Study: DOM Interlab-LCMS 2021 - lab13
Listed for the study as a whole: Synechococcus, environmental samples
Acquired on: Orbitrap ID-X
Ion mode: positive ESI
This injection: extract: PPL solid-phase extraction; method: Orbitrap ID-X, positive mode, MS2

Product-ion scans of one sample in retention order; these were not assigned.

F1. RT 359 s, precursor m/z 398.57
169.22 (157) / 285.39 (268) / 303.42 (385) / 317.45 (474) / 321.42 (263) / 331.41 (141) / 335.44 (324) / 335.48 (424) / 345.48 (491) / 363.47 (551) / 363.50 (999) / 366.48 (276) / 380.51 (390) / 381.50 (575) / 381.53 (826) / 398.54 (503) / 398.58 (567) / 398.61 (277)

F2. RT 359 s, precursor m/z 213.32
79.13 (73) / 83.13 (60) / 91.14 (65) / 93.16 (107) / 95.14 (201) / 107.19 (278) / 117.19 (175) / 121.22 (67) / 131.22 (254) / 135.21 (71) / 149.24 (363) / 159.24 (346) / 167.27 (77) / 177.27 (999) / 195.29 (210) / 213.32 (197)

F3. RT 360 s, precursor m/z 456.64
343.46 (319) / 357.49 (228) / 361.49 (324) / 375.52 (331) / 389.51 (378) / 393.54 (326) / 403.54 (458) / 403.57 (217) / 407.50 (121) / 407.54 (241) / 421.53 (262) / 421.57 (999) / 421.60 (273) / 422.57 (227) / 439.60 (537) / 440.60 (209) / 456.64 (423) / 456.67 (219)

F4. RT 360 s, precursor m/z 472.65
331.45 (259) / 359.47 (364) / 373.50 (300) / 377.46 (105) / 377.50 (341) / 387.49 (255) / 391.53 (463) / 401.56 (230) / 405.52 (483) / 405.56 (241) / 409.55 (339) / 419.55 (474) / 419.59 (493) / 423.55 (351) / 437.58 (999) / 437.61 (482) / 455.61 (497) / 472.68 (281) / 472.71 (200)

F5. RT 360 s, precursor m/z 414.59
273.38 (280) / 301.41 (302) / 319.43 (429) / 333.46 (409) / 347.46 (310) / 351.49 (291) / 361.49 (562) / 361.52 (266) / 365.49 (305) / 379.48 (292) / 379.51 (999) / 379.55 (260) / 397.51 (270) / 397.54 (620) / 414.59 (250) / 414.64 (390) / 414.67 (109)

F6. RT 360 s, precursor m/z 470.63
173.54 (288) / 357.49 (279) / 371.52 (316) / 375.48 (345) / 389.51 (333) / 389.55 (431) / 403.54 (346) / 407.54 (357) / 417.53 (350) / 417.57 (695) / 421.53 (332) / 435.56 (839) / 435.60 (999) / 453.59 (585) / 453.63 (599) / 470.63 (345) / 470.67 (747) / 470.71 (145)

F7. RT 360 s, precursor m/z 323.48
84.13 (265) / 98.16 (590) / 116.19 (174) / 120.20 (578) / 121.18 (51) / 180.28 (458) / 186.28 (59) / 231.34 (303) / 245.37 (431) / 291.42 (239) / 292.41 (92) / 305.45 (999) / 306.44 (112) / 306.46 (106) / 323.48 (173) / 323.52 (186)

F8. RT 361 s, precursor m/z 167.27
55.07 (114) / 55.11 (69) / 79.13 (323) / 81.15 (206) / 85.04 (247) / 91.14 (113) / 93.16 (223) / 95.14 (103) / 103.07 (71) / 105.17 (132) / 107.16 (609) / 107.19 (999) / 109.17 (606) / 121.18 (69) / 121.22 (273) / 131.22 (83) / 149.24 (568) / 167.24 (75) / 167.27 (733)

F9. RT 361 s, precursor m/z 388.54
86.18 (654) / 162.24 (284) / 199.38 (351) / 247.34 (260) / 293.39 (416) / 307.42 (320) / 321.41 (340) / 325.45 (412) / 335.44 (358) / 339.44 (297) / 353.47 (621) / 353.51 (295) / 371.50 (435) / 388.57 (298) / 388.60 (999) / 388.63 (855)

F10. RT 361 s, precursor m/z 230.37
85.11 (49) / 107.19 (61) / 131.22 (47) / 135.21 (72) / 149.24 (277) / 177.27 (354) / 195.29 (999) / 213.32 (291) / 230.38 (40) / 230.42 (52) / 230.44 (47)

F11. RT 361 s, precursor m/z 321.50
229.36 (116) / 289.40 (60) / 289.44 (999) / 290.43 (51) / 290.45 (77) / 321.46 (99) / 321.50 (532) / 321.54 (74)

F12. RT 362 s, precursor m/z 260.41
96.18 (300) / 110.17 (212) / 119.20 (164) / 124.20 (244) / 152.22 (999) / 157.26 (143) / 161.26 (206) / 175.25 (143) / 176.28 (155) / 201.33 (342) / 203.27 (156) / 203.31 (210) / 203.36 (167) / 204.30 (184) / 231.29 (77) / 231.38 (551) / 245.37 (241)

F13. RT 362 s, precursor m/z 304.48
81.15 (116) / 95.18 (473) / 98.16 (267) / 98.19 (211) / 102.16 (67) / 112.22 (130) / 115.15 (281) / 123.20 (237) / 140.25 (398) / 155.26 (240) / 172.30 (889) / 245.37 (135) / 304.42 (72) / 304.46 (227) / 304.48 (349) / 304.49 (710) / 304.53 (999)

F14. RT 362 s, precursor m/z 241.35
93.16 (166) / 107.16 (181) / 107.19 (237) / 111.15 (163) / 121.18 (279) / 121.22 (160) / 130.12 (47) / 135.21 (256) / 139.21 (616) / 149.21 (229) / 160.13 (55) / 163.24 (389) / 167.24 (381) / 181.22 (164) / 181.27 (999) / 191.26 (162) / 195.29 (173) / 209.29 (240) / 223.32 (175)

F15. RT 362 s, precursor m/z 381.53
243.34 (213) / 303.42 (199) / 304.42 (239) / 317.45 (187) / 322.45 (225) / 332.44 (235) / 347.49 (336) / 349.49 (365) / 350.47 (294) / 363.51 (200) / 364.50 (483) / 365.49 (256) / 365.52 (271) / 381.54 (495) / 381.58 (999) / 381.62 (451)

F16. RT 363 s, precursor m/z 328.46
99.14 (154) / 173.54 (200) / 207.31 (219) / 217.30 (207) / 235.33 (263) / 249.36 (244) / 253.36 (215) / 263.35 (250) / 267.39 (399) / 277.38 (225) / 277.42 (162) / 280.28 (85) / 281.38 (216) / 295.41 (481) / 295.45 (202) / 299.40 (999) / 313.44 (330)

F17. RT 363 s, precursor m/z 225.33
95.14 (383) / 105.17 (46) / 107.16 (999) / 111.15 (63) / 119.20 (74) / 147.23 (57) / 151.23 (660) / 161.26 (71) / 165.25 (81) / 167.24 (568) / 173.54 (77) / 179.28 (87) / 207.31 (72) / 225.34 (69) / 225.42 (44)

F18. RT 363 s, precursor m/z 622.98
87.13 (275) / 89.15 (640) / 95.14 (74) / 103.14 (999) / 111.15 (83) / 131.20 (139) / 133.22 (577) / 134.22 (72) / 143.21 (65) / 147.21 (86) / 167.24 (66) / 173.54 (577) / 173.55 (106) / 177.29 (172) / 253.99 (66) / 310.28 (72) / 376.50 (80) / 385.09 (65) / 573.74 (92) / 587.77 (101) / 591.76 (77) / 604.81 (91) / 605.79 (182) / 605.94 (517) / 606.94 (164) / 622.87 (175) / 622.93 (102) / 622.98 (478)

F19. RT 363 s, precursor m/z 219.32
69.10 (152) / 113.17 (999) / 117.19 (52) / 131.22 (86) / 145.21 (55) / 145.25 (62) / 159.24 (95) / 159.27 (55) / 173.23 (79) / 173.27 (67) / 177.27 (89) / 191.30 (77) / 201.25 (144) / 219.28 (221) / 219.32 (153) / 219.33 (112) / 219.36 (92) / 219.41 (125)

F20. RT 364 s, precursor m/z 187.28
67.12 (46) / 79.13 (63) / 81.15 (438) / 109.17 (838) / 111.15 (59) / 127.20 (46) / 137.20 (999) / 155.22 (41)

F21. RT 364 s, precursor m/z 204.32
81.15 (136) / 109.17 (334) / 137.20 (999) / 155.22 (76) / 169.25 (116) / 173.25 (83) / 187.28 (201)

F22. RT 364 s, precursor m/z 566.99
96.18 (20) / 114.20 (91) / 173.54 (16) / 209.37 (97) / 226.42 (32) / 227.40 (15) / 228.39 (54) / 321.58 (15) / 322.57 (108) / 323.57 (25) / 339.61 (32) / 340.60 (15) / 341.58 (31) / 435.76 (110) / 436.77 (39) / 452.81 (15) / 453.79 (38) / 548.96 (303) / 549.97 (150) / 566.99 (999)

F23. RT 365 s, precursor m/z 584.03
209.37 (55) / 322.57 (67) / 435.76 (93) / 548.96 (272) / 549.97 (130) / 566.99 (999) / 567.99 (519)

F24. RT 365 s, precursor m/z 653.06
87.13 (145) / 89.15 (999) / 131.20 (65) / 133.22 (897) / 134.22 (47) / 175.27 (61) / 177.29 (302) / 221.36 (65) / 283.46 (41) / 636.02 (562) / 637.02 (178) / 653.06 (354)

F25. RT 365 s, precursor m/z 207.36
59.11 (130) / 73.14 (999) / 85.04 (335) / 103.07 (79) / 126.11 (55) / 144.14 (49) / 207.31 (66)

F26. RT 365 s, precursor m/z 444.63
285.39 (193) / 303.42 (257) / 331.41 (88) / 331.45 (341) / 345.48 (256) / 349.47 (368) / 359.47 (205) / 363.50 (416) / 377.46 (100) / 377.50 (433) / 381.53 (269) / 391.53 (537) / 395.49 (117) / 395.52 (307) / 409.52 (358) / 409.55 (999) / 409.59 (202) / 410.56 (199) / 427.58 (504) / 444.65 (175) / 444.68 (199) / 444.71 (94)

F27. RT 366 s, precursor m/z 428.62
115.15 (93) / 123.24 (179) / 159.22 (200) / 216.34 (999) / 217.34 (79) / 289.39 (81) / 317.42 (93) / 335.44 (107) / 349.47 (125) / 363.47 (117) / 367.50 (142) / 377.50 (166) / 377.53 (105) / 381.50 (109) / 395.53 (332) / 395.56 (123) / 413.55 (167)

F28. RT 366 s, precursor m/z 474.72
103.14 (501) / 103.18 (68) / 117.17 (999) / 161.24 (166) / 173.54 (82) / 361.49 (77) / 379.51 (72) / 389.51 (55) / 393.51 (55) / 393.54 (89) / 407.50 (56) / 407.54 (91) / 421.53 (71) / 421.57 (113) / 425.56 (72) / 439.56 (130) / 439.60 (130) / 440.60 (71) / 457.68 (75) / 474.69 (72) / 474.72 (217) / 474.76 (43)

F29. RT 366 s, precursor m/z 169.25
55.07 (49) / 67.12 (55) / 71.12 (171) / 79.13 (57) / 81.15 (370) / 83.13 (49) / 85.15 (169) / 95.14 (78) / 95.18 (52) / 99.14 (247) / 109.17 (408) / 123.20 (147) / 127.20 (999) / 137.20 (81) / 141.23 (249) / 151.22 (239) / 169.25 (718)

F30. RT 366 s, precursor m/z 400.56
277.38 (310) / 287.38 (362) / 305.40 (515) / 319.43 (517) / 323.43 (422) / 333.43 (392) / 337.46 (477) / 347.46 (423) / 347.49 (420) / 351.46 (440) / 365.49 (999) / 365.52 (776) / 383.51 (749) / 383.55 (335) / 400.55 (366) / 400.64 (507)

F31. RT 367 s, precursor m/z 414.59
289.36 (133) / 303.42 (410) / 321.42 (543) / 321.45 (356) / 331.41 (178) / 331.45 (352) / 335.44 (569) / 335.48 (435) / 349.44 (352) / 349.47 (446) / 353.47 (577) / 363.47 (487) / 363.50 (802) / 367.47 (505) / 381.50 (936) / 381.53 (999) / 399.52 (521) / 399.56 (459)

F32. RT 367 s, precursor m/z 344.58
62.12 (52) / 81.15 (70) / 101.12 (56) / 102.19 (999) / 103.20 (41) / 123.24 (199) / 128.23 (48) / 309.44 (46) / 344.53 (86) / 344.56 (103) / 344.58 (638)

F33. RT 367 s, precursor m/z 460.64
319.43 (270) / 347.46 (367) / 361.49 (236) / 365.45 (117) / 365.49 (476) / 375.48 (284) / 379.51 (553) / 389.51 (218) / 393.51 (467) / 397.54 (310) / 407.54 (628) / 407.57 (515) / 411.54 (474) / 425.57 (999) / 425.60 (441) / 426.57 (250) / 443.59 (329) / 460.66 (301) / 460.69 (599) / 460.73 (270)

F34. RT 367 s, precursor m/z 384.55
243.34 (327) / 261.37 (346) / 271.37 (292) / 289.39 (420) / 303.42 (475) / 307.42 (411) / 317.42 (306) / 321.45 (598) / 331.45 (400) / 335.44 (315) / 349.47 (999) / 349.51 (457) / 367.50 (929) / 367.54 (289) / 384.55 (526) / 384.60 (289)

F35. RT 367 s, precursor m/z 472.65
173.54 (240) / 331.45 (245) / 359.47 (324) / 373.50 (239) / 377.50 (459) / 391.53 (388) / 405.52 (400) / 405.56 (255) / 409.55 (365) / 419.55 (583) / 419.59 (465) / 423.55 (354) / 437.58 (999) / 437.61 (505) / 455.61 (497) / 455.64 (275) / 472.68 (193) / 472.70 (187) / 472.74 (208)

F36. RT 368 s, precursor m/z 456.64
315.44 (208) / 343.46 (267) / 357.49 (201) / 361.49 (333) / 375.52 (387) / 389.51 (314) / 393.54 (285) / 403.54 (441) / 403.57 (247) / 407.50 (117) / 407.54 (290) / 421.53 (254) / 421.57 (865) / 421.60 (284) / 422.57 (221) / 439.60 (602) / 456.65 (999) / 456.68 (173)

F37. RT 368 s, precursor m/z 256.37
122.18 (71) / 136.21 (103) / 164.23 (148) / 168.27 (60) / 192.26 (353) / 196.29 (290) / 224.31 (999) / 256.37 (61)

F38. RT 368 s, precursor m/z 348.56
124.24 (62) / 199.24 (18) / 316.50 (398) / 317.51 (64) / 348.49 (20) / 348.52 (29) / 348.56 (999) / 348.60 (31)

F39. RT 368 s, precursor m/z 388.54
219.32 (163) / 247.34 (207) / 275.36 (237) / 293.39 (356) / 307.42 (323) / 311.42 (173) / 321.41 (292) / 325.45 (358) / 335.44 (230) / 335.48 (271) / 339.44 (249) / 353.47 (624) / 353.51 (327) / 371.50 (300) / 388.60 (698) / 388.63 (999)

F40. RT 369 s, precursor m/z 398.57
289.36 (154) / 303.42 (426) / 317.45 (511) / 321.42 (282) / 331.41 (144) / 335.44 (344) / 335.48 (468) / 345.48 (486) / 348.45 (301) / 349.47 (314) / 363.47 (410) / 363.50 (999) / 366.48 (405) / 380.51 (328) / 381.50 (579) / 381.53 (806) / 398.54 (594) / 398.57 (370)

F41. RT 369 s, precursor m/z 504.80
89.15 (339) / 117.17 (999) / 118.17 (52) / 133.22 (276) / 161.24 (116) / 177.29 (93) / 391.53 (53) / 423.55 (50) / 423.58 (45) / 437.58 (96) / 451.57 (47) / 451.61 (93) / 455.60 (45) / 469.60 (83) / 469.64 (106) / 470.64 (59) / 487.66 (52) / 487.76 (154) / 488.76 (78) / 504.69 (105) / 504.73 (67) / 504.80 (159)

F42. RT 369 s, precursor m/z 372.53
203.31 (140) / 231.33 (143) / 249.36 (113) / 259.35 (147) / 277.35 (55) / 277.38 (214) / 291.41 (170) / 305.40 (132) / 309.44 (155) / 319.43 (180) / 323.43 (149) / 337.46 (469) / 337.50 (168) / 340.51 (141) / 355.49 (300) / 372.59 (410) / 372.62 (999)

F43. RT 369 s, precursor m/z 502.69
315.43 (272) / 329.43 (275) / 343.46 (279) / 389.51 (268) / 403.54 (353) / 407.54 (413) / 417.53 (326) / 421.57 (452) / 431.60 (263) / 435.56 (552) / 449.59 (590) / 449.63 (454) / 453.59 (325) / 467.62 (999) / 467.65 (474) / 468.62 (469) / 485.64 (450) / 485.68 (263) / 486.65 (151) / 502.72 (360) / 502.75 (260) / 502.78 (206)

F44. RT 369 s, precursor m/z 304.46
82.15 (126) / 105.14 (80) / 150.24 (68) / 182.30 (999) / 304.46 (669)

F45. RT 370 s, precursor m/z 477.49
97.11 (268) / 150.22 (132) / 277.25 (999) / 278.25 (80) / 424.55 (45) / 442.58 (42) / 445.60 (62) / 459.63 (64) / 460.62 (42) / 477.50 (758) / 477.62 (74) / 477.66 (203) / 477.70 (225) / 477.74 (176)

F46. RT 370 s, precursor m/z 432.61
273.38 (245) / 291.41 (213) / 305.40 (256) / 319.40 (108) / 319.43 (398) / 333.46 (245) / 337.46 (373) / 347.46 (342) / 351.46 (244) / 351.49 (324) / 365.45 (172) / 365.48 (457) / 379.51 (526) / 383.51 (249) / 397.51 (264) / 397.54 (824) / 415.57 (366) / 432.63 (321) / 432.67 (999) / 432.70 (209)

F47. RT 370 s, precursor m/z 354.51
114.20 (91) / 217.30 (61) / 242.41 (60) / 259.35 (67) / 277.38 (71) / 291.41 (65) / 319.43 (98) / 319.47 (59) / 322.45 (105) / 336.48 (65) / 337.46 (122) / 337.50 (55) / 354.51 (113) / 354.53 (135) / 354.58 (374) / 354.63 (999)

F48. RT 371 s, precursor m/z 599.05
86.18 (22) / 114.20 (32) / 124.20 (16) / 146.26 (22) / 146.85 (20) / 170.25 (18) / 173.54 (18) / 173.55 (16) / 179.25 (19) / 184.28 (31) / 209.37 (36) / 227.40 (30) / 242.41 (42) / 259.46 (35) / 322.57 (29) / 340.60 (32) / 355.61 (22) / 372.66 (31) / 467.82 (17) / 485.85 (107) / 486.85 (25) / 521.68 (16) / 531.68 (16) / 545.70 (23) / 581.02 (44) / 598.88 (22) / 598.99 (30) / 599.05 (999)

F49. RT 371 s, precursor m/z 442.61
127.16 (122) / 301.41 (298) / 329.43 (277) / 347.46 (433) / 361.49 (438) / 365.48 (246) / 375.48 (392) / 379.51 (419) / 389.51 (392) / 389.55 (322) / 393.51 (346) / 407.54 (999) / 407.57 (573) / 408.54 (219) / 425.57 (756) / 425.60 (322) / 442.61 (494) / 442.66 (168)

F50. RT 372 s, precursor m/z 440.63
327.45 (213) / 341.48 (236) / 345.44 (241) / 345.48 (278) / 359.50 (303) / 373.46 (123) / 373.50 (310) / 377.50 (230) / 377.53 (332) / 387.53 (426) / 391.53 (238) / 405.52 (468) / 405.56 (999) / 423.55 (370) / 423.59 (610) / 440.59 (270) / 440.63 (495) / 440.67 (323) / 440.70 (166)

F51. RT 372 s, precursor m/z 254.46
69.10 (12) / 81.15 (24) / 84.16 (250) / 107.19 (25) / 109.17 (22) / 111.15 (138) / 121.22 (30) / 135.21 (23) / 149.24 (28) / 163.20 (11) / 167.27 (63) / 177.23 (11) / 195.29 (33) / 198.28 (53) / 236.36 (53) / 237.35 (32) / 254.35 (34) / 254.39 (53) / 254.46 (999)
